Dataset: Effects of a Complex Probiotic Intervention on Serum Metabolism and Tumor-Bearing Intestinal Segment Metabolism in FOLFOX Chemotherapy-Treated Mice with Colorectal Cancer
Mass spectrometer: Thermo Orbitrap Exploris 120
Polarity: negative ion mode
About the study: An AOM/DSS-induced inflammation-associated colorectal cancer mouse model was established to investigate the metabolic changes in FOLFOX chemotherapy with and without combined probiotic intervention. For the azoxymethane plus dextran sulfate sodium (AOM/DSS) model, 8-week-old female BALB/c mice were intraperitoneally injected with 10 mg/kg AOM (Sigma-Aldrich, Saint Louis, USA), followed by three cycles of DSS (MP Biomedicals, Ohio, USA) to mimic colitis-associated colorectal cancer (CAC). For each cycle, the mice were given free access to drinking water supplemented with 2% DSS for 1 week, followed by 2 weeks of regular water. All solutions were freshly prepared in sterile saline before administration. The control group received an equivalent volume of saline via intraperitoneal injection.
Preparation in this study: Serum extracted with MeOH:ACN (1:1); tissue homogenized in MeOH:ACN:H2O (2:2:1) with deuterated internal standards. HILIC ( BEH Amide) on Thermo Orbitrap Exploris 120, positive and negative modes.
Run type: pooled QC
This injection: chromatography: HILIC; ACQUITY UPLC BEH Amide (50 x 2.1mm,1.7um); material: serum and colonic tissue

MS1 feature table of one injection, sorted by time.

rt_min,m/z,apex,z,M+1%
1.00,201.025,7.8e5,-,-
1.00,162.939,6.0e5,-,-
1.01,225.076,1.6e5,-,-
1.01,209.045,1.5e5,-,-
1.02,209.066,9.4e5,-,-
1.02,288.618,1.6e5,-,-
1.04,238.048,7.2e5,-,-
1.04,116.972,6.1e5,-,-
1.04,137.917,2.5e5,-,-
1.04,132.946,2.1e5,-,-
1.04,118.969,1.8e5,-,-
1.04,711.418,1.6e5,-,-
1.04,465.216,1.5e5,-,-
1.05,119.946,1.8e6,-,-
1.05,136.891,1.7e6,-,-
1.05,311.221,8.9e5,1,24
1.05,135.920,8.0e5,-,-
1.05,303.137,6.0e5,-,-
1.05,340.079,6.0e5,1,13
1.05,121.943,5.7e5,-,-
1.05,209.948,5.7e5,-,-
1.05,321.094,5.0e5,-,-
1.05,226.983,4.6e5,-,-
1.05,154.036,4.0e5,-,-
1.05,244.022,2.5e5,-,-
1.05,240.045,2.3e5,-,-
1.05,449.242,2.3e5,-,-
1.05,137.891,1.8e5,-,-
1.05,503.189,1.8e5,-,-
1.05,171.888,1.8e5,-,-
1.05,195.944,1.5e5,-,-
1.06,134.047,7.3e5,-,-
1.06,236.092,6.0e5,-,-
1.06,820.559,4.7e5,-,-
1.06,454.279,4.5e5,-,-
1.06,224.067,3.9e5,-,-
1.06,409.090,3.6e5,-,-
1.06,245.006,3.4e5,-,-
1.06,370.230,3.1e5,-,-
1.06,170.023,2.8e5,-,-
1.06,132.900,2.7e5,-,-
1.06,296.101,2.6e5,-,-
1.06,182.929,2.5e5,-,-
1.06,152.883,2.5e5,-,-
1.06,501.192,2.4e5,-,-
1.06,168.033,2.2e5,-,-
1.06,387.192,2.1e5,-,-
1.06,339.113,1.9e5,-,-
1.06,485.090,1.9e5,-,-
1.06,749.529,1.9e5,-,-
1.06,485.219,1.8e5,-,-
1.06,747.514,1.7e5,-,-
1.06,166.860,1.7e5,-,-
1.06,150.886,1.5e5,-,-
1.07,794.544,9.0e5,1,44
1.07,792.529,7.6e5,1,59
1.07,421.215,7.0e5,1,25
1.07,844.559,5.8e5,1,59
1.07,684.399,5.1e5,1,35
1.07,817.532,4.4e5,-,-
1.07,818.537,4.3e5,-,-
1.07,737.534,4.0e5,1,40
1.07,112.895,3.3e5,-,-
1.07,329.189,3.1e5,-,-
1.07,822.565,2.6e5,1,46
1.07,768.527,2.3e5,-,-
1.07,153.868,2.2e5,-,-
1.07,712.429,2.1e5,-,-
1.07,413.244,2.0e5,-,-
1.07,842.543,2.0e5,-,-
1.07,144.869,2.0e5,-,-
1.07,840.528,1.8e5,-,-
1.07,710.414,1.7e5,-,-
1.07,126.987,1.5e5,-,-
1.07,772.526,1.5e5,1,60
1.08,367.044,1.1e6,-,-
1.08,146.866,2.3e5,-,-
1.08,123.901,1.8e5,-,-
1.08,303.081,1.8e5,-,-
1.09,328.077,2.5e5,-,-
1.10,200.055,9.5e5,-,-
1.10,1049.018,3.4e5,-,-
1.10,152.035,2.5e5,-,-
1.10,623.994,2.2e5,-,-
1.10,460.990,2.2e5,-,-
1.10,523.106,1.8e5,-,-
1.11,838.003,1.0e6,1,55
1.11,140.975,8.1e5,-,-
1.11,195.975,7.3e5,-,-
1.11,70.946,6.8e5,-,-
1.11,836.006,6.2e5,1,76
1.11,193.978,5.6e5,-,-
1.11,1051.013,5.2e5,-,-
1.11,281.014,5.1e5,-,-
1.11,1050.014,4.8e5,-,-
1.11,693.333,4.1e5,-,-
1.11,697.327,3.4e5,-,-
1.11,197.972,3.2e5,-,-
1.11,979.344,3.1e5,-,-
1.11,89.969,2.9e5,-,-
1.11,1048.017,2.5e5,-,-
1.11,498.988,2.5e5,-,-
1.11,329.482,2.4e5,-,-
1.11,462.987,2.4e5,-,-
1.11,355.982,2.3e5,-,-
1.11,144.969,2.3e5,-,-
1.11,784.001,2.2e5,-,-
1.11,641.660,2.2e5,-,-
1.11,834.675,2.1e5,3,98
1.11,927.671,2.1e5,-,-
1.11,330.479,2.1e5,-,-
1.11,943.345,2.1e5,-,-
1.11,97.965,2.0e5,-,-
1.11,328.482,1.9e5,-,-
1.11,1000.011,1.8e5,-,-
1.11,354.984,1.8e5,-,-
1.11,800.671,1.7e5,-,-
1.11,1062.023,1.7e5,-,-
1.11,622.995,1.6e5,-,-
1.11,803.332,1.6e5,-,-
1.11,658.664,1.5e5,-,-
1.12,1052.011,7.6e5,1,56
1.12,836.671,4.7e5,3,101
1.12,695.995,4.5e5,-,-
1.12,872.008,2.4e5,1,48
1.12,1018.009,2.3e5,-,-
1.12,517.988,2.2e5,-,-
1.12,320.063,2.1e5,-,-
1.12,515.990,2.0e5,-,-
1.12,1051.679,2.0e5,-,-
1.12,871.342,1.9e5,-,-
1.12,1103.021,1.8e5,-,-
1.12,499.654,1.8e5,-,-
1.12,678.329,1.6e5,-,-
1.12,730.000,1.6e5,-,-
1.14,696.661,4.2e5,-,-
1.14,980.676,3.8e5,1,44
1.14,279.069,3.1e5,-,-
1.14,872.672,2.9e5,-,-
1.14,1014.016,2.6e5,-,-
1.14,942.012,2.6e5,2,88
1.14,944.677,2.1e5,3,235
1.14,874.671,2.1e5,-,-
1.14,1079.515,2.0e5,-,-
1.14,301.981,1.6e5,-,-
1.14,838.334,1.5e5,-,-
1.15,695.330,4.8e5,-,-
1.15,694.664,4.6e5,-,-
1.15,838.668,4.3e5,-,-
1.15,1016.012,3.4e5,-,-
1.15,87.972,3.3e5,-,-
1.15,785.000,3.3e5,1,45
1.15,692.668,2.5e5,-,-
1.15,356.981,2.5e5,-,-
1.15,657.998,2.2e5,-,-
1.15,928.339,2.1e5,-,-
1.15,802.002,2.0e5,-,-
1.15,875.335,2.0e5,-,-
1.15,1054.677,1.9e5,-,-
1.15,802.668,1.9e5,-,-
1.15,677.662,1.8e5,-,-
1.15,498.323,1.8e5,-,-
1.15,834.009,1.8e5,-,-
1.15,640.995,1.5e5,-,-
1.16,944.009,5.0e5,-,-
1.16,693.999,4.1e5,-,-
1.16,873.339,3.0e5,-,-
1.16,783.669,2.3e5,-,-
1.16,766.001,1.8e5,-,-
1.16,925.677,1.7e5,-,-
1.17,1015.347,3.4e5,-,-
1.17,945.507,3.3e5,-,-
1.18,369.059,8.4e5,-,-
1.18,226.983,7.1e5,-,-
1.18,801.337,2.7e5,-,-
1.18,228.980,2.3e5,-,-
1.18,945.340,2.2e5,-,-
1.18,930.262,1.9e5,-,-
1.18,697.993,1.9e5,-,-
1.18,944.759,1.8e5,-,-
1.18,927.009,1.7e5,-,-
1.18,926.342,1.7e5,-,-
1.18,1020.016,1.7e5,-,-
1.18,983.340,1.6e5,-,-
1.19,410.085,1.2e6,1,18
1.19,279.011,6.9e5,-,-
1.19,303.137,5.0e5,-,-
1.19,83.013,4.6e5,-,-
1.19,1051.346,4.2e5,1,43
1.19,1033.016,3.9e5,-,-
1.19,208.998,3.7e5,-,-
1.19,226.976,3.2e5,-,-
1.19,1016.676,2.9e5,-,-
1.19,110.024,2.9e5,-,-
1.19,947.005,2.6e5,2,67
1.19,1011.762,2.4e5,-,-
1.19,925.011,2.3e5,-,-
1.19,342.076,2.3e5,-,-
1.19,270.074,2.3e5,-,-
1.19,245.077,2.2e5,-,-
1.19,182.003,2.2e5,-,-
1.19,1048.686,2.1e5,-,-
1.19,257.077,1.9e5,-,-
1.19,1055.344,1.8e5,-,-
1.19,1077.017,1.7e5,-,-
1.19,112.012,1.7e5,-,-
1.19,1105.521,1.7e5,-,-
1.19,138.970,1.7e5,-,-
1.20,340.079,6.1e5,-,-
1.20,420.222,5.4e5,-,-
1.20,205.028,5.0e5,-,-
1.20,261.018,4.6e5,-,-
1.20,365.209,3.8e5,-,-
1.20,240.019,3.0e5,-,-
1.20,172.024,2.5e5,-,-
1.20,978.014,2.5e5,-,-
1.20,1033.681,2.3e5,-,-
1.20,379.099,2.2e5,-,-
1.20,1032.348,2.0e5,-,-
1.21,72.943,4.9e5,-,-
1.21,1050.681,4.3e5,-,-
1.21,210.017,4.3e5,-,-
1.21,527.322,3.9e5,-,-
1.21,981.342,3.6e5,-,-
1.21,277.013,2.9e5,-,-
1.21,205.035,2.5e5,-,-
1.21,387.192,2.3e5,-,-
1.21,1031.683,1.9e5,-,-
1.21,367.208,1.9e5,-,-
1.21,230.023,1.7e5,-,-
1.21,250.947,1.5e5,-,-
1.21,837.256,1.5e5,-,-
1.21,330.235,1.5e5,-,-
1.22,259.021,1.5e6,-,-
1.22,92.025,1.2e6,-,-
1.22,172.004,8.7e5,-,-
1.22,208.001,6.4e5,1,26
1.22,225.993,4.2e5,-,-
1.22,199.001,3.5e5,-,-
1.22,183.015,3.4e5,-,-
1.22,228.977,3.4e5,-,-
1.22,174.001,3.2e5,-,-
1.22,192.989,3.1e5,-,-
1.22,942.512,2.9e5,-,-
1.22,229.008,2.7e5,-,-
1.22,784.334,2.7e5,-,-
1.22,1018.770,2.6e5,-,-
1.22,130.889,2.6e5,-,-
1.22,329.151,2.6e5,-,-
1.22,128.892,2.3e5,-,-
1.22,840.666,2.3e5,-,-
1.22,243.026,2.1e5,-,-
1.22,333.206,2.1e5,-,-
1.22,839.502,2.0e5,-,-
1.22,351.216,1.9e5,-,-
1.22,1034.345,1.7e5,-,-
1.22,192.022,1.7e5,-,-
1.22,268.918,1.6e5,-,-
1.22,296.053,1.6e5,-,-
1.24,223.996,9.6e5,-,-
1.24,103.003,8.3e5,-,-
1.24,980.011,4.0e5,-,-
1.24,406.206,3.6e5,-,-
1.24,198.017,2.7e5,-,-
1.24,1078.015,2.6e5,1,77
1.24,211.000,2.6e5,-,-
1.24,329.084,1.9e5,-,-
1.24,930.760,1.7e5,-,-
1.24,193.024,1.7e5,-,-
1.24,201.034,1.5e5,-,-
1.25,370.230,4.1e5,-,-
1.25,267.072,2.6e5,-,-
1.25,982.674,2.2e5,-,-
1.25,1035.013,2.1e5,-,-
1.25,1017.343,2.0e5,-,-
1.25,303.012,1.7e5,-,-
1.25,917.509,1.7e5,-,-
1.25,1049.021,1.5e5,3,166
1.26,943.510,3.6e5,-,-
1.26,836.505,2.6e5,-,-
1.26,135.017,2.4e5,-,-
1.26,1014.682,2.4e5,-,-
1.26,135.046,2.2e5,-,-
1.26,1056.008,1.7e5,-,-
1.26,835.505,1.7e5,-,-
1.26,947.504,1.6e5,-,-
1.26,157.027,1.5e5,-,-
1.27,339.208,4.8e5,-,-
1.27,282.085,2.8e5,-,-
1.27,783.003,2.8e5,-,-
1.27,1035.678,2.1e5,-,-
1.27,782.338,1.6e5,-,-
1.27,341.205,1.6e5,-,-
1.28,261.007,5.1e5,-,-
1.28,1052.679,4.1e5,-,-
1.28,1079.514,1.6e5,1,100
1.28,931.262,1.5e5,1,66
1.29,943.011,3.5e5,-,-
1.30,944.508,4.3e5,-,-
1.30,946.006,4.0e5,2,74
1.30,1012.261,1.6e5,-,-
1.31,167.016,2.9e5,-,-
1.31,982.008,2.7e5,-,-
1.31,223.976,2.4e5,-,-
1.31,315.208,2.3e5,-,-
1.31,363.208,2.2e5,-,-
1.31,1078.517,1.8e5,-,-
1.32,236.092,1.2e6,-,-
1.32,129.996,6.0e5,-,-
1.32,254.069,5.0e5,-,-
1.32,131.071,3.7e5,-,-
1.33,311.221,2.0e6,1,24
1.33,255.047,1.9e6,-,-
1.33,405.203,1.8e6,-,-
1.33,369.227,1.8e6,-,-
1.33,295.049,1.2e6,-,-
1.33,329.189,9.7e5,-,-
1.33,311.023,8.2e5,-,-
1.33,321.093,7.4e5,-,-
1.33,225.007,6.1e5,-,-
1.33,377.256,5.2e5,-,-
1.33,313.131,4.7e5,-,-
1.33,317.224,3.3e5,-,-
1.33,597.302,2.8e5,-,-
1.33,469.225,2.6e5,-,-
1.33,155.911,1.8e5,-,-
1.33,215.032,1.7e5,-,-
1.33,164.839,1.6e5,-,-
1.35,353.232,1.7e6,1,22
1.35,208.028,1.4e6,-,-
1.35,221.029,1.3e6,-,-
1.35,189.003,1.0e6,-,-
1.35,147.029,9.1e5,-,-
1.35,556.302,8.7e5,1,32
1.35,295.111,6.8e5,-,-
1.35,816.529,6.8e5,1,47
1.35,96.922,6.6e5,-,-
1.35,140.986,6.2e5,-,-
1.35,288.921,6.1e5,-,-
1.35,286.924,5.7e5,-,-
1.35,407.200,5.7e5,-,-
1.35,602.204,5.6e5,1,31
1.35,340.079,5.5e5,-,-
1.35,304.895,5.5e5,-,-
1.35,302.898,5.4e5,-,-
1.35,664.309,5.4e5,1,31
1.35,476.277,5.1e5,-,-
1.35,554.286,5.0e5,-,-
1.35,75.008,4.7e5,-,-
1.35,112.896,4.4e5,-,-
1.35,161.008,4.3e5,-,-
1.35,820.559,4.2e5,-,-
1.35,793.532,4.1e5,-,-
1.35,818.539,4.1e5,-,-
1.35,182.929,4.1e5,-,-
1.35,795.549,3.9e5,-,-
1.35,819.548,3.8e5,-,-
1.35,160.040,3.6e5,-,-
1.35,163.840,3.4e5,-,-
1.35,248.034,3.3e5,-,-
1.35,266.921,3.3e5,-,-
1.35,722.511,3.3e5,-,-
1.35,258.991,3.3e5,-,-
1.35,165.837,3.1e5,-,-
1.35,218.081,3.0e5,-,-
1.35,329.084,2.8e5,-,-
1.35,497.286,2.8e5,-,-
1.35,367.044,2.7e5,-,-
1.35,268.919,2.5e5,-,-
1.35,150.886,2.4e5,-,-
1.35,320.869,2.4e5,-,-
1.35,300.073,2.4e5,-,-
1.35,290.918,2.3e5,-,-
1.35,842.543,2.3e5,-,-
1.35,626.204,2.3e5,-,-
1.35,329.101,2.2e5,-,-
1.35,306.892,2.2e5,-,-
1.35,656.368,2.1e5,-,-
1.35,194.056,2.1e5,-,-
1.35,197.012,2.1e5,-,-
1.35,606.295,1.8e5,-,-
1.35,166.860,1.8e5,-,-
1.35,318.872,1.8e5,-,-
1.35,309.206,1.7e5,-,-
1.35,240.063,1.6e5,-,-
1.35,225.996,1.5e5,-,-
1.35,168.857,1.5e5,-,-
1.35,257.067,1.5e5,-,-
1.36,306.057,1.9e6,1,11
1.36,137.035,8.1e5,-,-
1.36,418.225,6.8e5,-,-
1.36,586.230,5.8e5,1,37
1.36,416.227,5.1e5,-,-
1.36,315.002,5.1e5,-,-
1.36,844.560,5.0e5,1,74
1.36,276.028,4.4e5,-,-
1.36,124.971,3.7e5,-,-
1.36,132.900,3.4e5,-,-
1.36,413.055,3.3e5,-,-
1.36,610.229,2.6e5,-,-
